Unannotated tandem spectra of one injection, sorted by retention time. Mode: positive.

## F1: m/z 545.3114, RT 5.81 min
107.086/14 109.100/14 119.086/25 121.064/15 133.101/14 137.058/100 145.098/18 147.116/17 159.117/15 161.058/21 161.096/16 163.076/16 171.115/14 175.075/44 175.145/28 187.146/17 189.091/20 201.094/15 203.106/78 203.141/20 204.107/42 211.141/14 217.154/16 221.151/21 227.174/31 229.128/13 242.129/23 249.189/19 253.191/22 260.212/14 271.205/15 281.154/17 379.268/16 380.265/14 389.247/20 407.255/17

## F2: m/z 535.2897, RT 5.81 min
143.045/15 152.052/17 164.075/13 181.050/14 185.040/12 189.055/16 189.077/21 193.082/14 212.087/13 241.118/14 262.933/13 264.865/13 285.139/16 298.892/13 332.113/14 338.905/16 340.254/14 355.169/23 356.779/16 362.164/14 363.184/17 372.843/18 373.150/14 373.239/13 374.239/14 377.202/15 399.142/14 426.276/19 446.299/22 471.277/14 477.275/13 493.313/17 527.246/17 532.234/15 533.277/13 535.293/100

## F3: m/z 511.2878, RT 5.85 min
107.969/15 147.077/9 164.151/14 167.009/12 185.040/14 185.124/12 187.153/12 188.069/9 189.099/12 191.063/14 201.042/15 220.954/12 226.944/11 227.256/10 258.053/10 275.160/12 278.043/13 286.216/13 304.916/10 306.889/8 328.158/22 331.113/8 337.160/12 349.223/8 363.966/10 402.661/14 426.852/10 437.131/10 450.201/12 451.287/10 470.280/8 492.553/9 495.428/9 509.295/20 509.378/12 511.286/100

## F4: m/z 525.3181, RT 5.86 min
173.134/11 181.048/9 197.958/11 203.098/11 209.133/9 223.143/10 225.059/9 249.176/9 261.179/9 261.945/11 269.142/12 277.081/8 284.005/9 305.862/10 310.228/8 324.003/8 326.224/8 326.854/8 331.229/9 335.207/11 359.167/9 360.840/13 380.906/11 384.164/9 390.199/9 439.214/12 457.098/8 465.201/8 465.305/15 466.283/19 470.275/10 476.103/11 483.303/10 507.310/47 508.306/10 525.314/100

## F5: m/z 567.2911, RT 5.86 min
194.934/16 226.120/15 226.953/23 237.141/13 246.138/17 269.116/17 289.143/16 291.153/13 294.214/14 315.240/14 322.211/16 333.821/12 339.000/16 339.202/12 346.169/13 360.149/12 393.836/13 399.222/15 401.193/15 437.193/20 476.863/19 489.263/12 493.118/17 497.335/19 507.272/100 508.279/23 509.275/17 510.285/16 525.319/38 526.282/13 526.317/13 529.323/14 564.363/15 565.286/14 565.399/12 567.286/24

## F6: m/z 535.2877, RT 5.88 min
107.963/12 145.097/15 146.065/23 155.016/10 193.157/16 194.937/13 242.095/14 251.866/13 256.983/11 275.173/20 276.263/11 293.112/17 298.923/12 299.067/27 301.903/17 314.191/22 322.150/9 328.125/20 330.910/16 334.129/10 339.297/17 346.235/14 356.156/12 357.174/13 382.206/17 399.062/15 400.180/19 441.142/9 478.193/11 481.114/10 489.223/13 510.064/13 515.395/11 518.141/16 525.313/16 535.289/100

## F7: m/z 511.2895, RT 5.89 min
157.092/8 175.151/8 190.113/11 209.118/9 222.015/22 224.036/10 235.083/9 237.083/10 239.138/11 245.093/9 253.134/7 275.203/9 323.033/11 323.133/9 338.033/7 341.154/10 341.224/10 351.241/8 357.169/11 358.187/9 369.174/9 374.097/10 376.185/8 379.155/16 388.012/12 397.188/9 398.168/9 399.273/11 405.281/12 422.798/9 435.297/8 437.293/8 445.194/10 448.142/8 453.238/9 511.288/100

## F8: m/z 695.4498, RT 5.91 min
134.093/5 157.040/8 211.146/6 229.162/8 256.106/9 261.183/8 271.983/6 273.117/6 288.922/5 292.016/5 292.200/6 337.174/7 339.147/7 359.217/100 360.218/35 360.273/6 361.221/6 362.702/5 363.093/6 372.232/8 381.209/7 382.193/6 383.205/6 407.214/6 409.221/5 471.169/7 491.185/5 491.304/6 505.163/6 519.112/5 524.112/6 541.226/5 609.253/6 635.146/9 693.353/7 693.543/6

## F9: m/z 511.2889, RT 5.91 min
107.974/22 115.074/15 125.098/19 132.093/13 149.094/17 172.018/17 220.931/14 220.999/15 221.019/12 231.094/15 240.050/13 255.031/13 255.082/14 256.125/17 261.054/12 270.165/14 278.020/14 310.105/16 331.182/21 355.184/24 357.167/15 357.197/15 364.087/12 365.216/21 376.194/14 379.158/20 381.190/15 383.088/15 383.159/13 385.203/13 397.165/15 400.157/14 470.345/23 509.286/12 509.346/12 511.288/100

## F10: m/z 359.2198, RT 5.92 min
121.101/19 123.080/15 123.118/19 132.994/10 136.062/100 136.089/21 137.057/31 149.056/15 152.961/16 159.076/16 160.932/16 172.954/21 182.080/19 185.008/16 189.039/13 189.096/14 191.080/16 193.019/10 213.042/11 214.911/21 216.923/18 230.078/16 232.106/12 234.059/11 234.931/16 248.118/12 264.202/13 284.898/12 291.194/17 295.109/14 299.092/18 303.177/17 307.081/15 315.014/12 316.250/18 320.132/13

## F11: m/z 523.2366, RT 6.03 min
95.086/7 98.098/8 119.082/10 125.062/6 132.050/8 155.086/6 160.986/29 173.082/6 179.114/8 180.109/8 181.099/9 182.099/8 203.036/8 209.199/6 235.105/7 241.115/8 253.160/7 273.113/100 273.190/6 274.117/20 275.122/17 283.124/6 291.127/7 292.149/9 295.082/7 306.908/9 309.105/6 327.092/6 328.169/8 336.890/6 367.109/8 389.261/6 409.174/7 409.222/9 435.112/6 461.257/8

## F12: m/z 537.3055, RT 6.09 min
107.966/9 132.991/15 135.003/11 149.100/7 177.090/12 193.047/11 199.021/9 199.083/13 243.114/10 251.219/8 266.049/7 267.167/8 269.195/9 275.197/12 319.808/8 333.265/8 339.224/8 375.257/13 386.157/9 389.135/11 393.272/8 399.159/9 404.145/10 407.239/8 414.493/10 445.233/7 452.290/9 453.760/10 475.192/7 499.290/11 516.111/12 521.332/16 522.312/9 522.451/12 535.201/9 537.303/100

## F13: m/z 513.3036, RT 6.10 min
105.065/5 109.101/5 121.103/5 149.126/5 159.082/5 159.127/5 161.128/7 163.116/5 165.020/6 177.162/6 199.150/12 202.169/5 203.054/6 207.126/5 217.085/5 217.114/5 217.155/5 231.100/9 232.102/5 245.146/8 261.138/6 261.212/5 274.151/5 278.136/5 309.188/5 311.172/5 313.117/5 318.127/5 355.211/5 368.246/7 369.219/8 373.028/5 376.893/8 431.830/5 457.322/6 513.304/100

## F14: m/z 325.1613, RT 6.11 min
98.976/66 99.986/20 116.988/33 123.111/24 135.030/22 137.058/30 147.085/24 163.075/37 189.092/28 201.161/45 203.106/28 209.090/22 216.099/23 217.129/29 222.091/24 223.108/38 224.113/57 231.100/47 232.106/57 233.117/69 236.114/21 239.114/25 240.143/34 241.106/21 242.123/34 243.119/21 245.119/100 247.116/22 251.119/27 253.043/21 254.125/38 254.184/25 256.120/21 263.127/89 272.137/51 285.160/23

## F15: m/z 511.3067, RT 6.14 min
103.055/25 133.101/39 135.118/27 144.994/25 159.132/28 163.075/28 163.146/26 163.940/30 171.119/25 176.093/26 177.085/25 184.124/33 187.145/50 189.088/70 189.129/28 201.166/52 203.050/41 203.102/34 204.104/29 217.125/31 219.096/29 220.937/28 221.129/31 223.173/25 231.103/100 231.132/25 232.103/38 245.115/62 251.127/26 305.914/25 309.205/26 346.265/28 360.243/25 471.135/28 493.317/26 508.255/32

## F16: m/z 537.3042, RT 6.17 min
98.985/14 104.111/18 127.041/16 133.067/14 158.958/15 159.913/23 194.926/15 226.138/14 233.086/16 238.993/12 244.946/13 257.075/16 263.161/16 269.132/15 271.170/16 271.307/18 274.113/26 278.145/12 284.139/14 284.995/17 289.142/23 302.914/21 307.158/12 312.187/13 326.188/12 342.136/18 374.235/15 418.288/15 425.680/14 445.261/19 467.173/18 491.158/15 509.273/13 520.359/14 535.379/15 537.307/100

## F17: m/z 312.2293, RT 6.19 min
83.081/5 98.985/100 107.088/15 109.064/11 112.989/22 116.058/19 117.066/19 121.070/11 126.961/19 134.102/12 152.148/13 168.993/17 171.118/18 177.039/11 180.087/13 182.870/19 195.031/13 208.891/17 212.148/10 213.077/16 215.165/16 220.138/13 224.906/16 230.048/24 231.905/14 232.922/13 237.154/19 258.885/14 258.977/8 263.203/17 263.930/17 267.059/16 293.210/16 294.212/18

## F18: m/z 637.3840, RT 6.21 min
133.106/15 158.971/12 177.031/15 195.104/15 215.092/11 220.934/12 225.217/12 226.949/16 233.094/16 244.918/11 262.932/14 288.189/11 288.926/14 289.152/100 289.285/15 289.925/15 290.154/21 304.916/14 305.208/11 307.168/14 322.951/13 329.175/18 336.243/13 361.267/11 366.883/13 371.217/11 387.185/12 390.889/13 418.871/14 485.107/12 494.728/12 510.086/11 530.853/12 530.885/11 534.206/13 635.206/12

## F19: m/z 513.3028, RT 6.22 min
115.040/5 163.085/6 175.955/6 201.047/4 218.138/7 229.116/5 244.081/5 246.919/9 250.141/7 251.121/7 270.142/8 272.982/5 276.194/6 292.908/6 297.164/5 341.780/5 359.216/5 363.081/6 365.169/5 367.158/6 375.298/5 383.334/6 395.330/5 421.277/7 424.207/7 433.216/7 436.253/5 451.198/7 453.246/5 455.329/7 469.201/5 483.206/11 487.165/5 495.308/5 511.323/5 513.304/100

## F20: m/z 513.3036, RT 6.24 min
158.964/9 188.924/10 205.103/11 206.113/13 219.136/9 244.063/9 249.146/11 249.185/9 253.052/8 265.067/13 275.094/14 279.080/9 286.055/14 291.092/9 301.033/12 330.177/13 339.866/12 351.242/12 365.178/10 371.078/10 371.174/10 376.156/9 377.098/10 398.221/9 399.242/12 401.137/9 403.096/10 451.254/11 453.323/10 465.347/10 483.208/15 494.384/9 495.203/9 511.284/10 511.330/11 513.305/100

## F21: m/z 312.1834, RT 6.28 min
98.985/81 105.068/62 109.102/49 111.048/68 120.090/47 121.025/50 121.107/54 131.084/100 133.070/62 133.109/66 136.994/56 145.101/100 151.114/67 155.002/99 155.019/59 155.054/53 156.066/60 159.115/82 161.129/55 171.046/71 173.011/52 182.102/53 187.115/51 189.083/56 191.105/56 197.086/58 215.093/56 219.029/59 227.034/49 227.132/52 247.163/60 252.081/79 257.197/71 293.137/55 293.215/59 297.180/52

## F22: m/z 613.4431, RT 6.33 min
130.090/13 138.095/14 143.141/35 150.124/12 154.041/14 158.116/11 159.124/16 169.156/13 171.111/12 183.174/15 194.184/17 195.170/25 220.937/13 226.217/100 233.186/14 236.235/12 236.915/14 246.175/15 296.992/14 307.134/13 315.127/11 318.187/29 319.153/13 324.193/14 357.156/11 360.107/13 360.216/13 393.125/14 429.255/55 434.090/17 434.285/14 446.463/13 485.279/12 528.298/14 581.414/18 613.442/73

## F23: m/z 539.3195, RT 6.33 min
95.010/13 99.082/11 105.067/14 119.084/12 149.099/14 158.963/12 163.147/12 175.141/12 203.177/13 205.197/14 219.177/17 239.169/12 259.167/13 259.208/25 264.924/13 269.231/13 283.281/12 285.133/13 288.232/12 305.225/17 310.112/14 325.090/16 331.903/12 337.174/28 367.185/17 371.369/13 379.284/12 383.139/12 398.216/12 399.246/17 418.118/14 436.212/13 451.194/12 473.310/12 516.254/16 539.319/100

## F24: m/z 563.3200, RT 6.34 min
107.970/8 108.971/5 125.098/6 157.092/5 158.958/5 203.053/7 209.124/5 217.099/5 219.036/5 226.963/9 239.083/6 255.206/6 261.176/7 276.065/5 288.930/5 298.321/5 309.108/5 324.100/6 327.174/7 338.180/6 341.199/4 367.185/6 368.189/4 383.287/4 383.962/6 409.342/4 434.252/5 436.201/9 465.506/5 480.201/5 494.232/21 495.127/5 496.225/5 548.450/5 561.315/7 563.318/100

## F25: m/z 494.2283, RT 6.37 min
116.035/7 121.103/6 141.051/7 143.026/6 150.061/6 161.093/7 163.072/6 164.078/6 201.162/7 208.161/7 210.192/7 214.101/6 215.180/7 220.940/18 223.117/6 230.904/6 237.093/6 246.113/7 275.177/8 311.162/6 338.207/23 344.878/6 351.249/6 359.224/6 369.125/6 374.187/16 376.178/6 396.154/6 427.152/6 434.207/100 435.208/25 436.205/29 437.806/11 491.326/7 492.294/10 494.228/16

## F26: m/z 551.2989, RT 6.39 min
105.072/11 107.966/10 121.103/13 158.959/11 159.094/14 162.113/11 192.152/11 193.124/10 217.076/11 226.123/10 226.950/11 305.974/11 315.129/10 321.262/12 328.901/9 350.076/11 357.156/18 365.205/10 373.278/10 375.145/14 375.226/12 441.892/11 451.280/27 459.118/12 471.153/10 491.273/29 492.290/26 495.353/13 509.276/12 517.237/10 530.394/12 548.393/10 549.341/10 549.404/17 549.462/10 551.298/100

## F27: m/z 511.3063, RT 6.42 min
109.068/16 123.116/11 133.100/31 137.134/12 147.119/12 159.120/20 165.124/21 173.133/16 177.091/19 178.159/12 188.148/11 189.092/46 189.159/19 203.101/19 205.116/27 205.158/21 215.181/11 217.080/12 225.127/11 231.099/100 233.112/17 245.113/26 246.119/14 249.144/11 272.133/11 299.157/16 315.136/20 315.176/12 358.937/12 363.184/14 391.239/13 409.271/16 433.261/11 434.275/16 451.279/11 491.304/12

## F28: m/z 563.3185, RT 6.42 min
177.106/7 179.127/5 220.943/14 238.938/6 249.113/6 263.045/4 269.178/6 276.975/10 288.930/11 290.155/8 307.120/7 307.228/6 322.890/4 338.303/6 342.207/8 344.227/6 346.209/8 347.191/5 387.299/6 403.244/5 417.353/8 431.192/5 433.406/5 433.937/6 481.848/7 486.327/6 488.208/5 492.045/8 525.247/5 546.252/5 557.035/4 560.357/5 561.266/9 561.298/6 561.389/6 563.318/100

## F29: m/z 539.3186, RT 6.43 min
165.119/11 170.058/9 170.076/10 177.161/10 186.081/8 191.088/9 199.147/9 200.951/9 202.121/9 204.144/9 218.062/9 232.913/9 236.147/8 263.129/9 265.118/8 269.220/11 278.149/8 303.219/8 307.120/8 311.144/8 324.788/10 325.262/10 337.163/8 338.858/8 365.212/8 375.176/8 394.117/9 402.889/10 419.161/11 447.288/9 447.317/10 451.465/8 477.111/9 493.070/10 537.341/75 539.319/100

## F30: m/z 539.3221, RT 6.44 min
133.106/17 135.079/21 135.109/16 136.052/21 149.095/19 150.046/17 161.134/18 183.140/15 199.097/24 200.950/17 216.964/31 219.171/15 219.204/16 220.136/20 221.111/21 243.050/23 269.226/16 271.249/23 277.171/15 281.169/21 287.146/19 297.209/22 304.975/25 321.169/38 329.222/18 332.147/16 334.261/16 388.868/15 389.975/17 405.782/20 439.251/22 451.507/18 534.777/20 537.257/15 537.334/72 539.318/100

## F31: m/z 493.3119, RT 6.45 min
109.104/11 149.100/9 185.135/11 193.088/15 196.174/16 203.098/12 220.932/20 224.925/10 243.945/11 262.916/10 267.112/10 288.923/14 290.166/10 291.190/10 306.276/12 308.254/25 310.888/11 311.204/12 317.374/11 323.194/10 325.219/17 341.210/11 348.911/12 353.221/10 356.213/11 409.125/13 409.284/24 425.225/12 434.220/10 436.205/22 451.905/15 454.222/10 456.392/12 459.885/10 474.391/30 493.311/100

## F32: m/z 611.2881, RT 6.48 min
107.965/7 111.045/7 158.920/7 158.973/7 223.092/7 236.914/8 254.110/7 265.196/9 267.108/8 269.179/7 272.180/7 289.034/6 307.220/9 325.125/6 361.180/8 376.263/7 413.200/8 466.240/7 490.272/7 494.268/11 495.272/10 506.224/8 507.251/7 537.240/12 538.251/13 539.257/9 549.286/42 550.297/14 565.281/10 567.301/25 568.292/6 568.360/8 579.272/10 580.259/7 582.462/7 611.284/100

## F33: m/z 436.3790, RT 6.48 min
95.088/13 106.069/15 109.100/20 110.094/19 111.096/13 115.955/14 120.082/14 135.113/15 138.095/13 156.101/44 157.095/24 163.146/14 166.084/22 176.151/14 189.167/14 194.190/13 212.157/13 214.048/13 215.095/13 248.905/20 296.855/13 308.257/13 320.217/13 331.925/16 338.264/47 344.332/14 345.327/22 362.343/13 374.373/19 375.378/18 382.999/13 392.387/13 418.364/24 419.221/13 419.374/20 436.379/100

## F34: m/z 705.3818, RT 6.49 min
156.940/16 195.131/14 226.954/13 234.126/19 262.935/16 273.943/10 289.146/11 300.904/16 323.144/11 341.158/12 348.873/11 353.161/12 366.193/15 370.973/14 377.225/14 384.890/13 385.245/12 416.150/11 417.698/13 436.111/12 488.312/13 498.924/17 527.337/11 547.782/10 553.260/13 554.473/10 572.995/17 581.166/13 606.775/12 655.213/14 672.452/11 674.358/13 687.424/12 703.357/11 703.521/11 705.385/100

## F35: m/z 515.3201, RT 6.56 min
107.084/7 121.097/12 135.113/8 136.933/9 149.094/7 177.113/8 188.109/10 191.099/9 194.939/9 201.010/7 202.169/7 204.115/8 206.167/8 214.130/7 215.141/9 216.179/7 226.940/9 231.089/7 232.100/13 237.117/8 246.125/7 247.075/7 268.156/13 269.194/8 277.121/7 279.052/7 283.100/9 307.737/8 311.063/8 355.217/9 379.206/8 381.201/7 382.189/8 420.175/7 460.747/7 515.316/100

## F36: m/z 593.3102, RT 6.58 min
107.967/9 123.116/8 160.077/8 165.089/10 173.077/9 175.964/12 176.069/8 219.115/8 262.919/8 289.160/8 295.102/8 304.909/11 324.907/8 326.239/9 338.902/8 367.147/11 404.112/9 422.991/10 441.172/9 467.294/14 469.245/8 473.262/24 474.268/10 491.281/12 492.282/8 502.394/8 533.288/95 534.290/26 535.145/9 535.292/17 547.825/9 551.310/11 565.224/10 591.247/8 591.415/18 593.305/100

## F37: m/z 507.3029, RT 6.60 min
121.066/9 135.000/8 138.091/9 139.065/9 148.112/8 149.029/7 197.074/7 201.163/8 239.101/7 239.236/9 241.080/6 242.926/13 246.075/6 254.145/8 270.116/10 291.132/8 292.162/9 319.220/15 333.199/8 367.261/7 394.057/7 395.813/9 406.415/9 421.167/8 425.241/7 481.297/8 484.139/7 485.143/8 487.166/8 503.443/10 504.282/7 504.374/8 505.270/8 505.327/7 505.358/9 507.302/100

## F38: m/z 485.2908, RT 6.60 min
124.082/10 135.000/9 161.055/12 177.114/12 199.102/9 203.101/9 227.075/11 243.087/9 247.210/10 250.103/15 269.152/9 269.184/9 294.214/10 307.238/10 321.115/9 321.243/10 326.138/11 340.133/15 365.174/11 371.116/9 373.096/13 419.162/13 419.246/15 421.159/12 422.230/12 427.260/11 435.297/9 435.663/14 461.170/9 467.315/11 482.786/11 483.196/28 483.284/9 483.348/10 483.395/14 485.286/100

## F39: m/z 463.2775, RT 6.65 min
116.993/8 134.088/9 135.074/6 158.074/6 179.138/7 180.087/8 233.153/6 238.096/6 258.232/7 262.926/6 267.164/9 274.909/6 283.147/6 291.204/8 311.133/9 317.169/7 323.241/10 324.902/8 327.171/9 328.861/6 335.069/6 363.188/6 375.192/6 397.101/7 398.102/8 402.238/6 431.176/6 437.203/8 439.248/7 440.257/6 445.341/7 447.221/6 460.278/6 460.312/6 461.287/6 463.277/100

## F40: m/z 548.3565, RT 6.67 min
181.104/5 189.009/5 197.139/5 217.117/4 231.058/4 236.155/5 237.152/6 265.125/5 279.196/6 280.194/5 289.874/4 292.156/4 296.910/4 316.988/5 341.306/5 344.889/4 349.041/4 363.287/5 398.086/5 402.071/4 410.274/4 416.320/4 428.274/34 428.336/4 429.286/7 433.287/5 460.282/4 480.320/4 487.232/5 505.276/4 513.343/4 514.728/7 516.333/53 517.335/15 518.330/4 548.357/100

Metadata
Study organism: Scleractinia
MS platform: maXis
Preparation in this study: Scrapings from ARMS units extracted and analysed by LC-MS/MS on a Bruker maXis qTOF.
Material: ARMS unit scrapings
Method: maXis qTOF LC-MS
Setting: coral reef with pH gradient, Papua New Guinea
Dataset: Papua New Guinea pH gradient ARMS
